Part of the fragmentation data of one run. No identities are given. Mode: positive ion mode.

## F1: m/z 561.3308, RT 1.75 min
mz=59.0632 int=99
mz=104.1064 int=179
mz=281.1668 int=69
mz=501.2396 int=197
mz=502.2403 int=1000
mz=543.3983 int=45
mz=544.3903 int=42
mz=559.6245 int=44

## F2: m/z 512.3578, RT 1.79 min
mz=133.0851 int=47
mz=184.0723 int=244
mz=185.0755 int=127
mz=186.0748 int=100
mz=327.1985 int=141
mz=441.3788 int=94
mz=459.3836 int=135
mz=477.3939 int=260
mz=495.4003 int=595
mz=512.3595 int=1000

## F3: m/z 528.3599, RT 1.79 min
mz=104.1078 int=33
mz=339.2926 int=41
mz=345.3003 int=17
mz=447.3799 int=15
mz=469.2879 int=319
mz=475.3900 int=33
mz=487.2008 int=57
mz=511.3883 int=16
mz=511.4217 int=19
mz=528.3628 int=1000

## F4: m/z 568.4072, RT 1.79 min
mz=184.0728 int=238
mz=492.3461 int=34
mz=508.2792 int=15
mz=509.2617 int=49
mz=510.3562 int=1000
mz=550.3922 int=19
mz=568.4105 int=171

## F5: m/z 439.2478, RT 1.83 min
mz=135.0782 int=46
mz=159.1171 int=30
mz=207.1017 int=40
mz=263.1248 int=54
mz=319.1935 int=1000
mz=320.1972 int=40
mz=337.2004 int=37
mz=379.2160 int=219
mz=404.3304 int=29
mz=439.2470 int=540

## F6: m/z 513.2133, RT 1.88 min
mz=184.0734 int=45
mz=185.0761 int=22
mz=186.0778 int=27
mz=250.9834 int=13
mz=432.3830 int=12
mz=457.1499 int=1000
mz=478.4020 int=40
mz=495.3561 int=32
mz=496.4112 int=45
mz=513.2119 int=440

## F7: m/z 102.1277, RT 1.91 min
mz=57.0709 int=13
mz=58.0680 int=23
mz=60.0473 int=842
mz=60.0834 int=242
mz=61.0686 int=10
mz=74.1009 int=14
mz=84.0850 int=24
mz=102.1292 int=1000

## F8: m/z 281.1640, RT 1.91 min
mz=121.0305 int=57
mz=149.0233 int=631
mz=150.0255 int=771
mz=151.0281 int=1000
mz=155.1040 int=36
mz=205.0818 int=39
mz=206.0893 int=69
mz=207.0902 int=183
mz=248.9839 int=46
mz=281.1662 int=215

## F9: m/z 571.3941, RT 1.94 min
mz=89.0593 int=169
mz=133.0852 int=297
mz=134.0895 int=61
mz=177.1116 int=173
mz=178.1153 int=52
mz=221.1334 int=52
mz=371.2260 int=957
mz=372.2306 int=1000
mz=513.3659 int=121
mz=554.4376 int=289

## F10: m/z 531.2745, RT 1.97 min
mz=119.0858 int=312
mz=133.0630 int=74
mz=235.1448 int=26
mz=263.1279 int=37
mz=307.1196 int=33
mz=397.1988 int=52
mz=411.1796 int=40
mz=428.2775 int=24
mz=514.3454 int=289
mz=531.2722 int=1000

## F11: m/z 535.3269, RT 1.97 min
mz=104.1084 int=23
mz=119.0837 int=19
mz=146.9780 int=11
mz=277.2137 int=18
mz=434.1801 int=12
mz=475.2563 int=55
mz=476.2684 int=135
mz=500.3835 int=21
mz=518.2497 int=31
mz=535.3317 int=1000

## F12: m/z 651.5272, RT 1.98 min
mz=59.0624 int=68
mz=184.0717 int=16
mz=510.3545 int=15
mz=532.3432 int=10
mz=539.1927 int=20
mz=569.2488 int=13
mz=595.2298 int=16
mz=595.2598 int=53
mz=615.4950 int=11
mz=651.5251 int=1000

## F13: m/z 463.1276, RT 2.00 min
mz=149.0426 int=180
mz=207.0331 int=544
mz=223.0660 int=663
mz=266.9985 int=330
mz=281.0508 int=1000
mz=297.0814 int=530
mz=355.0717 int=648
mz=371.0956 int=203
mz=371.1129 int=193
mz=445.3606 int=172

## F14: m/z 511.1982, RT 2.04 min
mz=104.1070 int=203
mz=105.1102 int=65
mz=124.9995 int=53
mz=184.0727 int=1000
mz=185.0755 int=298
mz=258.1098 int=32
mz=328.2927 int=67
mz=455.1328 int=186
mz=493.3485 int=596
mz=511.1984 int=521

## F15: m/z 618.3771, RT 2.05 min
mz=88.1127 int=260
mz=119.0848 int=5
mz=531.2727 int=24
mz=616.4047 int=7
mz=618.3773 int=1000

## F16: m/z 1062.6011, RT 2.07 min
mz=104.1057 int=12
mz=473.2661 int=75
mz=532.3354 int=1000
mz=533.3311 int=11
mz=553.2615 int=20
mz=554.2318 int=11
mz=573.2302 int=12
mz=1062.6055 int=597

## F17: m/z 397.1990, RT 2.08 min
mz=119.0867 int=535
mz=133.0626 int=35
mz=135.0822 int=24
mz=171.1130 int=25
mz=196.1235 int=32
mz=231.0738 int=31
mz=263.1268 int=195
mz=378.8510 int=29
mz=380.3254 int=29
mz=397.2028 int=1000

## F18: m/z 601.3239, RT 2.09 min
mz=71.0618 int=153
mz=119.0886 int=5
mz=531.2825 int=6
mz=583.3563 int=6
mz=601.3260 int=1000

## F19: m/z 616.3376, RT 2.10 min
mz=86.0720 int=148
mz=119.0878 int=23
mz=336.2226 int=31
mz=337.2339 int=40
mz=338.2399 int=20
mz=498.1481 int=55
mz=557.1660 int=363
mz=599.5004 int=26
mz=614.5278 int=36
mz=616.3448 int=1000

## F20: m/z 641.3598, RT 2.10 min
mz=111.0923 int=454
mz=119.0857 int=12
mz=153.1357 int=31
mz=531.2862 int=76
mz=581.3401 int=35
mz=581.3676 int=18
mz=581.3910 int=25
mz=605.1967 int=22
mz=606.4873 int=9
mz=641.3599 int=1000

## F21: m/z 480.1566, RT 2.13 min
mz=149.0429 int=102
mz=207.0315 int=400
mz=223.0626 int=672
mz=281.0510 int=1000
mz=297.0818 int=468
mz=355.0714 int=348
mz=371.0999 int=460
mz=445.1213 int=154
mz=463.1339 int=498
mz=480.1621 int=199

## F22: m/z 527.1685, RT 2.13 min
mz=327.1986 int=28
mz=328.2139 int=23
mz=398.0826 int=31
mz=454.1158 int=31
mz=454.1361 int=26
mz=457.1592 int=21
mz=471.1232 int=37
mz=510.1866 int=432
mz=510.4008 int=34
mz=527.1667 int=1000

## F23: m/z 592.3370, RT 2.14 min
mz=59.0628 int=45
mz=279.2361 int=48
mz=295.1910 int=35
mz=461.3563 int=23
mz=533.2851 int=24
mz=539.4466 int=43
mz=551.4350 int=43
mz=557.4575 int=241
mz=575.4627 int=168
mz=592.3309 int=1000

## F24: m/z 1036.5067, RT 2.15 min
mz=119.0854 int=34
mz=263.1279 int=16
mz=307.1194 int=20
mz=397.2006 int=55
mz=411.1818 int=34
mz=489.2171 int=18
mz=531.2732 int=1000
mz=547.2693 int=44
mz=548.2982 int=532
mz=1036.5101 int=556

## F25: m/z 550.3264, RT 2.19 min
mz=119.0856 int=155
mz=120.0886 int=83
mz=133.0647 int=29
mz=264.1309 int=31
mz=382.1844 int=73
mz=398.2040 int=30
mz=399.2063 int=52
mz=413.1876 int=31
mz=533.1895 int=72
mz=533.2803 int=1000

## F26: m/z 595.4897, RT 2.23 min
mz=391.3540 int=125
mz=405.3664 int=93
mz=435.3490 int=155
mz=535.3134 int=74
mz=542.4668 int=66
mz=559.4706 int=513
mz=560.4728 int=266
mz=577.4816 int=1000
mz=578.4812 int=104
mz=595.4896 int=880

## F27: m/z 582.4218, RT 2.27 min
mz=104.1084 int=14
mz=184.0735 int=140
mz=506.3575 int=57
mz=524.3687 int=1000
mz=529.4236 int=14
mz=565.4403 int=17
mz=582.4270 int=186

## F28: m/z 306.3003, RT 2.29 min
mz=57.0712 int=35
mz=89.0601 int=338
mz=107.0714 int=1000
mz=219.1759 int=42
mz=227.2043 int=28
mz=271.2283 int=23
mz=289.1747 int=24
mz=289.1951 int=32
mz=289.2765 int=733
mz=306.2991 int=448

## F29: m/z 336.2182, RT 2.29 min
mz=149.0265 int=20
mz=173.1246 int=16
mz=295.1950 int=1000
mz=301.1571 int=21
mz=313.2015 int=164

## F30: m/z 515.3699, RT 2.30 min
mz=247.1656 int=151
mz=265.1747 int=203
mz=273.1811 int=108
mz=291.1983 int=88
mz=434.4153 int=36
mz=462.3944 int=42
mz=480.4101 int=21
mz=497.4535 int=29
mz=498.4146 int=42
mz=515.3695 int=1000

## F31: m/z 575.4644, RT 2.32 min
mz=149.0223 int=226
mz=150.0283 int=119
mz=205.0836 int=138
mz=279.1577 int=358
mz=280.1662 int=279
mz=459.3839 int=72
mz=539.4337 int=85
mz=539.4589 int=74
mz=557.4488 int=233
mz=575.4677 int=1000

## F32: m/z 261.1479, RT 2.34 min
mz=98.9777 int=1000
mz=99.9768 int=317
mz=140.0004 int=450
mz=141.0467 int=301
mz=158.9952 int=160
mz=160.0037 int=521
mz=201.0601 int=90
mz=244.1153 int=495
mz=261.1467 int=205

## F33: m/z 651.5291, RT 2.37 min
mz=59.0629 int=90
mz=184.0741 int=165
mz=185.0782 int=18
mz=524.3574 int=16
mz=524.3857 int=19
mz=591.3290 int=25
mz=634.2947 int=14
mz=634.3534 int=10
mz=649.4832 int=21
mz=651.5273 int=1000

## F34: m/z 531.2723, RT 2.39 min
mz=119.0851 int=313
mz=133.0638 int=70
mz=235.1504 int=36
mz=263.1260 int=50
mz=307.1195 int=30
mz=397.2027 int=68
mz=411.1795 int=60
mz=471.3014 int=32
mz=472.3068 int=222
mz=531.2692 int=1000

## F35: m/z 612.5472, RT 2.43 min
mz=279.2310 int=230
mz=297.2401 int=92
mz=315.2522 int=112
mz=391.3539 int=144
mz=405.3710 int=137
mz=435.3452 int=198
mz=541.4563 int=51
mz=559.4702 int=464
mz=577.4808 int=1000
mz=595.4926 int=702

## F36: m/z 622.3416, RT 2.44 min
mz=104.1084 int=25
mz=162.9464 int=17
mz=184.0735 int=109
mz=399.3274 int=22
mz=447.2271 int=19
mz=459.2169 int=23
mz=503.2531 int=23
mz=506.2936 int=30
mz=562.3174 int=73
mz=622.3394 int=1000

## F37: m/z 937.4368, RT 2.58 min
mz=301.1407 int=372
mz=637.3033 int=17
mz=659.2847 int=962
mz=937.4396 int=1000

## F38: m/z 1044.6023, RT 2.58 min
mz=195.1219 int=11
mz=391.2855 int=68
mz=391.3448 int=19
mz=408.3683 int=37
mz=525.1868 int=11
mz=581.2410 int=108
mz=637.3044 int=1000
mz=654.3300 int=439
mz=1044.5985 int=246

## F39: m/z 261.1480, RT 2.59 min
mz=98.9738 int=1000
mz=139.9982 int=97
mz=141.0372 int=291
mz=158.9971 int=310
mz=159.0292 int=206
mz=159.0394 int=206
mz=160.0056 int=828
mz=160.0345 int=931
mz=243.2161 int=255
mz=244.1503 int=256

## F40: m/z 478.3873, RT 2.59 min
mz=88.0775 int=38
mz=88.1132 int=810
mz=165.0968 int=13
mz=297.1826 int=35
mz=425.3447 int=23
mz=442.3672 int=19
mz=443.3643 int=46
mz=450.1761 int=19
mz=461.3503 int=15
mz=478.3931 int=1000

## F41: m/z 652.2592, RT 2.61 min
mz=59.0595 int=20
mz=184.0720 int=122
mz=185.0725 int=32
mz=579.2277 int=126
mz=592.4397 int=38
mz=592.4689 int=64
mz=635.2906 int=1000
mz=635.4896 int=66
mz=637.3249 int=40
mz=645.3620 int=53

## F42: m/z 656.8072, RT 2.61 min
mz=525.1777 int=66
mz=527.1879 int=54
mz=581.2355 int=285
mz=582.2457 int=91
mz=583.2487 int=374
mz=637.3032 int=862
mz=639.3113 int=1000
mz=640.3146 int=117
mz=654.3315 int=123
mz=656.8095 int=308

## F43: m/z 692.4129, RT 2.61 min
mz=119.0842 int=53
mz=301.1412 int=30
mz=302.1431 int=45
mz=413.2649 int=77
mz=414.2674 int=113
mz=541.3165 int=37
mz=545.2388 int=27
mz=563.2639 int=136
mz=675.3858 int=1000
mz=692.4199 int=749

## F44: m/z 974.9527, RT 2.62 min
mz=581.2404 int=98
mz=637.3065 int=927
mz=638.3124 int=110
mz=639.3116 int=58
mz=640.3113 int=22
mz=654.3281 int=231
mz=659.2878 int=651
mz=660.2935 int=22
mz=966.4454 int=36
mz=974.9559 int=1000

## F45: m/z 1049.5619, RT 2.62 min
mz=413.2657 int=478
mz=413.3213 int=134
mz=659.2836 int=404
mz=989.5822 int=6
mz=1049.5636 int=1000

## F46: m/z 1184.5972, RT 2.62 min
mz=119.0851 int=22
mz=263.1283 int=13
mz=307.1179 int=17
mz=397.2014 int=46
mz=411.1798 int=25
mz=531.2745 int=1000
mz=548.2998 int=124
mz=637.3015 int=104
mz=654.3321 int=39
mz=1184.6002 int=620

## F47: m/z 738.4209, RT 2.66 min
mz=101.0712 int=7
mz=101.1075 int=7
mz=102.0921 int=16
mz=102.1288 int=148
mz=525.1779 int=10
mz=581.2434 int=61
mz=637.3079 int=167
mz=659.2765 int=5
mz=738.4225 int=1000

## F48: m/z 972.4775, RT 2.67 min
mz=525.1913 int=15
mz=581.2419 int=117
mz=582.2524 int=12
mz=637.3050 int=1000
mz=638.3071 int=70
mz=654.3302 int=324
mz=655.3344 int=17
mz=972.4822 int=300

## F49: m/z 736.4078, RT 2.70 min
mz=100.1105 int=1000
mz=329.0130 int=353
mz=391.2771 int=659
mz=618.1740 int=576
mz=635.4532 int=840
mz=658.3746 int=119
mz=676.2516 int=217
mz=719.4697 int=149
mz=719.5132 int=223

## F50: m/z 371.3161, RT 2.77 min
mz=59.0620 int=282
mz=71.0952 int=86
mz=111.0449 int=206
mz=129.0534 int=572
mz=147.0645 int=229
mz=241.1742 int=254
mz=259.1830 int=202
mz=259.1966 int=91
mz=354.3469 int=552
mz=371.3116 int=1000

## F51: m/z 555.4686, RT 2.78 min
mz=59.0627 int=133
mz=207.0333 int=12
mz=327.1966 int=25
mz=372.0963 int=27
mz=372.1140 int=21
mz=420.1940 int=26
mz=421.1888 int=45
mz=538.4131 int=39
mz=538.4557 int=19
mz=555.4697 int=1000

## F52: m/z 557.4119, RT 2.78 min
mz=89.0604 int=20
mz=133.0840 int=37
mz=159.0805 int=22
mz=177.1112 int=21
mz=265.1615 int=27
mz=428.2592 int=20
mz=540.2615 int=129
mz=548.8986 int=193
mz=549.4078 int=21
mz=557.4056 int=1000

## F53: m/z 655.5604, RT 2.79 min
mz=59.0631 int=66
mz=337.0207 int=11
mz=470.1111 int=13
mz=525.1791 int=13
mz=526.1890 int=41
mz=581.2433 int=46
mz=582.2408 int=206
mz=619.4198 int=8
mz=638.3058 int=685
mz=655.5585 int=1000

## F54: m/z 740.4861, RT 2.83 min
mz=59.0633 int=742
mz=177.1089 int=84
mz=309.2770 int=1000
mz=678.3770 int=329
mz=680.3359 int=494
mz=680.4041 int=330
mz=680.4335 int=330
mz=723.4317 int=680

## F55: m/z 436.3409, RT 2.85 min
mz=137.0599 int=53
mz=149.0215 int=271
mz=279.1570 int=52
mz=335.2344 int=59
mz=377.1204 int=124
mz=391.2863 int=410
mz=401.3299 int=99
mz=401.3487 int=40
mz=419.3592 int=67
mz=436.3404 int=1000

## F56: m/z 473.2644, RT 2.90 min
mz=59.0617 int=153
mz=88.1120 int=31
mz=195.0611 int=15
mz=301.1490 int=82
mz=413.2656 int=233
mz=414.2568 int=14
mz=414.2727 int=53
mz=455.3306 int=22
mz=456.3913 int=22
mz=473.2646 int=1000

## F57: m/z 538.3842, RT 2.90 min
mz=104.1090 int=22
mz=184.0712 int=141
mz=223.1666 int=16
mz=356.0650 int=20
mz=503.4002 int=46
mz=503.4194 int=30
mz=520.3633 int=30
mz=520.4902 int=19
mz=521.4182 int=197
mz=538.3850 int=1000

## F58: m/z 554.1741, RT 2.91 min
mz=207.0311 int=71
mz=223.0625 int=232
mz=266.9981 int=154
mz=281.0506 int=189
mz=297.0813 int=49
mz=355.0695 int=598
mz=371.1017 int=1000
mz=519.1369 int=45
mz=537.1483 int=88
mz=554.1731 int=278

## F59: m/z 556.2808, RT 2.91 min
mz=159.0791 int=125
mz=268.9979 int=110
mz=283.0514 int=96
mz=355.0689 int=136
mz=357.0675 int=398
mz=371.1004 int=231
mz=372.1020 int=157
mz=373.0985 int=710
mz=539.2538 int=1000
mz=556.2802 int=119

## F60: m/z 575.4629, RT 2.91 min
mz=149.0231 int=71
mz=205.0886 int=65
mz=279.1570 int=90
mz=280.1605 int=108
mz=433.1451 int=73
mz=433.1615 int=76
mz=433.3411 int=47
mz=539.4338 int=42
mz=557.4562 int=336
mz=575.4634 int=1000

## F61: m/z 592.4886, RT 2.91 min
mz=277.2212 int=40
mz=279.2349 int=138
mz=403.3625 int=107
mz=461.3683 int=45
mz=475.3720 int=46
mz=521.4273 int=86
mz=539.4391 int=162
mz=557.4559 int=895
mz=575.4683 int=1000
mz=592.4965 int=256

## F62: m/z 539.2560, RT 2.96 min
mz=159.0782 int=213
mz=184.0720 int=98
mz=261.1081 int=147
mz=357.0657 int=220
mz=373.0970 int=288
mz=483.1947 int=103
mz=504.4078 int=432
mz=521.3831 int=137
mz=522.4225 int=751
mz=539.2556 int=1000

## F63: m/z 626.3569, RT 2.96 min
mz=88.1129 int=141
mz=167.0721 int=127
mz=433.3687 int=610
mz=563.4840 int=76
mz=566.3842 int=80
mz=591.4705 int=100
mz=591.5066 int=83
mz=609.4070 int=354
mz=609.4809 int=68
mz=626.3597 int=1000

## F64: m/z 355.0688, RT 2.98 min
mz=59.0604 int=62
mz=73.0477 int=36
mz=149.0232 int=46
mz=205.0855 int=42
mz=250.9647 int=46
mz=250.9755 int=53
mz=267.0000 int=277
mz=291.2662 int=40
mz=291.2829 int=40
mz=355.0714 int=1000

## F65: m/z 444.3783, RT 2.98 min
mz=59.0633 int=329
mz=185.1144 int=33
mz=381.3794 int=181
mz=390.3915 int=77
mz=408.3772 int=45
mz=408.3926 int=78
mz=409.3682 int=145
mz=426.4064 int=62
mz=427.3817 int=93
mz=444.3781 int=1000

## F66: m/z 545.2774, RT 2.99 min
mz=144.9451 int=13
mz=165.0320 int=33
mz=183.0406 int=96
mz=229.0038 int=252
mz=247.1734 int=12
mz=361.1052 int=18
mz=379.1096 int=101
mz=435.1678 int=1000
mz=545.2789 int=385

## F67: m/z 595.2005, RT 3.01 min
mz=279.2360 int=172
mz=317.1192 int=97
mz=405.3711 int=114
mz=524.4435 int=83
mz=542.4641 int=274
mz=559.4747 int=227
mz=560.4730 int=1000
mz=577.4849 int=328
mz=578.4843 int=768
mz=595.2062 int=377

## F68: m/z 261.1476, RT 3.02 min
mz=56.9647 int=71
mz=98.9724 int=1000
mz=99.9742 int=94
mz=141.0000 int=111
mz=159.0327 int=710
mz=159.9990 int=119
mz=160.0302 int=594
mz=160.0409 int=237
mz=201.0574 int=399

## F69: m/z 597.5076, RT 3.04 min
mz=219.1737 int=1000
mz=263.2397 int=222
mz=281.2465 int=277
mz=299.2536 int=107
mz=537.2781 int=121
mz=544.4847 int=269
mz=561.4814 int=326
mz=562.4909 int=844
mz=579.4895 int=688
mz=580.4960 int=318

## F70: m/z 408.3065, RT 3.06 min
mz=71.0878 int=32
mz=113.1323 int=35
mz=149.0226 int=1000
mz=167.0329 int=152
mz=221.1746 int=22
mz=250.1750 int=24
mz=261.1483 int=40
mz=279.1578 int=132
mz=391.2831 int=751
mz=408.3111 int=64

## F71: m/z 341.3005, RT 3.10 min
mz=59.0650 int=63
mz=152.0652 int=39
mz=165.0773 int=32
mz=219.0260 int=36
mz=265.0637 int=54
mz=281.2457 int=131
mz=301.1265 int=43
mz=323.2252 int=1000
mz=324.3047 int=44
mz=341.3051 int=114

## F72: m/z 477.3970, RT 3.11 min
mz=59.0637 int=34
mz=149.0240 int=22
mz=255.1294 int=14
mz=391.2816 int=15
mz=441.1927 int=15
mz=441.2108 int=20
mz=441.3704 int=43
mz=459.3702 int=34
mz=460.3551 int=12
mz=477.3909 int=1000

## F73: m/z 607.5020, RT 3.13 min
mz=165.0917 int=53
mz=301.1423 int=715
mz=323.2254 int=588
mz=329.2420 int=473
mz=341.2368 int=19
mz=431.3903 int=184
mz=547.2576 int=62
mz=589.4844 int=21
mz=590.4929 int=32
mz=607.4963 int=1000

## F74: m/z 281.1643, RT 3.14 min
mz=121.0303 int=38
mz=123.0345 int=42
mz=149.0234 int=565
mz=150.0260 int=899
mz=151.0279 int=1000
mz=205.0899 int=41
mz=206.0883 int=117
mz=207.0920 int=199
mz=263.2361 int=59
mz=281.1673 int=255

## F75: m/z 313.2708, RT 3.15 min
mz=65.0421 int=44
mz=71.0833 int=22
mz=91.0549 int=762
mz=121.0249 int=44
mz=149.0240 int=1000
mz=205.0892 int=372
mz=212.1285 int=34
mz=239.0635 int=22
mz=240.1257 int=27
mz=263.2433 int=28

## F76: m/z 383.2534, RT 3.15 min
mz=157.1011 int=12
mz=301.1401 int=56
mz=323.2254 int=921
mz=324.2297 int=24
mz=341.2244 int=10
mz=341.2409 int=34
mz=365.3163 int=12
mz=383.2540 int=1000

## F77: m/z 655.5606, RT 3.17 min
mz=59.0632 int=70
mz=377.1244 int=18
mz=526.1788 int=26
mz=526.1948 int=16
mz=581.2291 int=37
mz=582.2297 int=55
mz=582.2504 int=94
mz=619.4386 int=36
mz=638.3052 int=518
mz=655.5576 int=1000

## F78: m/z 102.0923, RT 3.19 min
mz=58.0688 int=21
mz=60.0466 int=1000
mz=60.0828 int=159
mz=61.0656 int=14
mz=102.0912 int=847

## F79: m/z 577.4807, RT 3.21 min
mz=405.3716 int=84
mz=419.3806 int=48
mz=435.3487 int=29
mz=449.3632 int=44
mz=477.3983 int=27
mz=523.4420 int=23
mz=541.4603 int=30
mz=559.4746 int=525
mz=560.4630 int=23
mz=577.4768 int=1000

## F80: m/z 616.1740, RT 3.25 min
mz=281.2455 int=8
mz=282.2512 int=10
mz=318.2702 int=9
mz=498.1403 int=7
mz=557.1586 int=110
mz=580.4870 int=5
mz=581.5146 int=8
mz=599.5161 int=12
mz=601.1458 int=5
mz=616.1727 int=1000

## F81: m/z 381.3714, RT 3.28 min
mz=102.1281 int=1000
mz=103.0883 int=73
mz=103.1335 int=397
mz=149.0252 int=71
mz=150.0272 int=124
mz=205.0803 int=62
mz=241.2170 int=90
mz=363.3648 int=289
mz=364.3060 int=110
mz=381.3755 int=113

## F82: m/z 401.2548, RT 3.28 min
mz=59.0616 int=169
mz=59.0670 int=72
mz=88.1165 int=409
mz=225.1570 int=94
mz=312.2946 int=1000
mz=323.2304 int=452
mz=341.0951 int=348
mz=384.3008 int=493

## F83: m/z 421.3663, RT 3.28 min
mz=59.0650 int=53
mz=169.0244 int=75
mz=191.1884 int=33
mz=339.2168 int=134
mz=361.1757 int=34
mz=386.3351 int=137
mz=403.3091 int=24
mz=403.3520 int=79
mz=403.3970 int=24
mz=421.3635 int=1000

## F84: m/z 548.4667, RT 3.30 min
mz=119.0864 int=217
mz=251.2022 int=186
mz=263.1281 int=71
mz=279.2336 int=98
mz=397.2025 int=141
mz=411.1857 int=55
mz=513.4354 int=49
mz=531.2719 int=1000
mz=531.4417 int=382
mz=548.4623 int=610

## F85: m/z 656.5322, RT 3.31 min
mz=133.0867 int=18
mz=177.1116 int=15
mz=355.1899 int=14
mz=582.2782 int=13
mz=583.2855 int=68
mz=615.4315 int=18
mz=638.3337 int=20
mz=639.3267 int=963
mz=639.5056 int=126
mz=656.5286 int=1000

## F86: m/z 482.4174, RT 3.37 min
mz=283.1653 int=50
mz=419.3644 int=58
mz=419.4003 int=66
mz=429.3687 int=172
mz=447.3779 int=216
mz=447.4006 int=65
mz=464.2432 int=52
mz=465.3884 int=352
mz=465.4467 int=104
mz=482.4188 int=1000

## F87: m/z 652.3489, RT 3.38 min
mz=88.1121 int=116
mz=551.4189 int=10
mz=592.2069 int=13
mz=592.3632 int=14
mz=592.4010 int=8
mz=594.3796 int=11
mz=616.1604 int=8
mz=635.4058 int=11
mz=635.5296 int=23
mz=652.3538 int=1000

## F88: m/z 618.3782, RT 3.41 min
mz=88.1123 int=142
mz=294.1033 int=15
mz=400.1381 int=17
mz=455.3288 int=16
mz=506.1909 int=34
mz=559.1576 int=18
mz=562.2678 int=32
mz=601.3760 int=18
mz=609.9294 int=31
mz=618.3751 int=1000

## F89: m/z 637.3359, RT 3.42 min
mz=89.0601 int=134
mz=133.0869 int=249
mz=177.1130 int=184
mz=221.1384 int=105
mz=341.3397 int=101
mz=353.1895 int=152
mz=581.2339 int=96
mz=581.2589 int=164
mz=581.2912 int=97
mz=628.9527 int=1000

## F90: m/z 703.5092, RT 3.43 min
mz=133.0841 int=17
mz=184.0727 int=61
mz=221.1340 int=21
mz=301.1409 int=127
mz=313.1626 int=18
mz=425.3026 int=18
mz=425.3243 int=118
mz=583.3605 int=16
mz=694.9896 int=52
mz=703.5086 int=1000

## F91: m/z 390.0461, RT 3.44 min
mz=109.0965 int=180
mz=129.0557 int=131
mz=144.9269 int=415
mz=149.0327 int=491
mz=150.0303 int=282
mz=223.2039 int=86
mz=349.0606 int=698
mz=355.0682 int=813
mz=355.2978 int=163
mz=373.3127 int=1000

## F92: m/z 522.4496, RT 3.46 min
mz=132.1367 int=360
mz=165.0912 int=34
mz=184.0694 int=45
mz=363.2800 int=32
mz=469.3995 int=359
mz=487.4180 int=319
mz=505.3306 int=30
mz=505.4237 int=1000
mz=505.4544 int=45
mz=522.4470 int=761

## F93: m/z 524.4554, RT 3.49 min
mz=133.0855 int=39
mz=184.0709 int=69
mz=283.1760 int=50
mz=471.4200 int=113
mz=489.4137 int=24
mz=489.4344 int=82
mz=506.3523 int=35
mz=506.4498 int=32
mz=507.4258 int=597
mz=524.4515 int=1000

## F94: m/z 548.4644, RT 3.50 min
mz=119.0851 int=247
mz=133.0663 int=71
mz=251.2005 int=141
mz=263.1262 int=51
mz=279.2302 int=153
mz=397.2013 int=122
mz=513.4237 int=64
mz=531.2738 int=1000
mz=531.4418 int=356
mz=548.4603 int=552

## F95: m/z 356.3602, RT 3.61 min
mz=59.0630 int=566
mz=161.0963 int=28
mz=249.1895 int=123
mz=253.1470 int=56
mz=298.3128 int=147
mz=321.2899 int=40
mz=339.2982 int=44
mz=339.3349 int=819
mz=339.3665 int=34
mz=356.3555 int=1000

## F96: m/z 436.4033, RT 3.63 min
mz=89.0606 int=47
mz=133.0850 int=44
mz=149.0219 int=349
mz=167.0347 int=66
mz=195.1226 int=87
mz=279.1643 int=48
mz=377.1248 int=98
mz=391.2828 int=449
mz=418.3516 int=47
mz=419.3730 int=1000

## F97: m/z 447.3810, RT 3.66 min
mz=59.0613 int=30
mz=149.0253 int=48
mz=165.0909 int=145
mz=166.0907 int=8
mz=181.0363 int=35
mz=343.0069 int=12
mz=387.0128 int=52
mz=429.3669 int=33
mz=429.3841 int=68
mz=447.3793 int=1000

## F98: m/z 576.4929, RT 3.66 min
mz=279.1572 int=42
mz=279.2333 int=307
mz=291.2291 int=35
mz=333.2827 int=38
mz=489.3904 int=57
mz=523.4620 int=86
mz=541.4610 int=213
mz=558.4442 int=37
mz=559.4705 int=851
mz=576.4902 int=1000

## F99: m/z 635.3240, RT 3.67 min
mz=163.1113 int=31
mz=219.1756 int=47
mz=271.2031 int=24
mz=335.1807 int=17
mz=361.0950 int=31
mz=467.1407 int=63
mz=523.2031 int=140
mz=523.2261 int=30
mz=579.2639 int=206
mz=635.3236 int=1000

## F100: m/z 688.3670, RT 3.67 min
mz=149.0234 int=286
mz=279.1615 int=322
mz=391.2817 int=695
mz=392.2857 int=1000
mz=393.2880 int=672
mz=431.2267 int=323
mz=549.2783 int=393
mz=551.2714 int=431
mz=551.3007 int=350
mz=671.3458 int=920

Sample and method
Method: reversed-phase LC-MS positive mode QTOF
Run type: pooled QC
Project: Metabolomics Workbench ST000743 - GNPS - Metabolomics of bariatric weight loss
Accession: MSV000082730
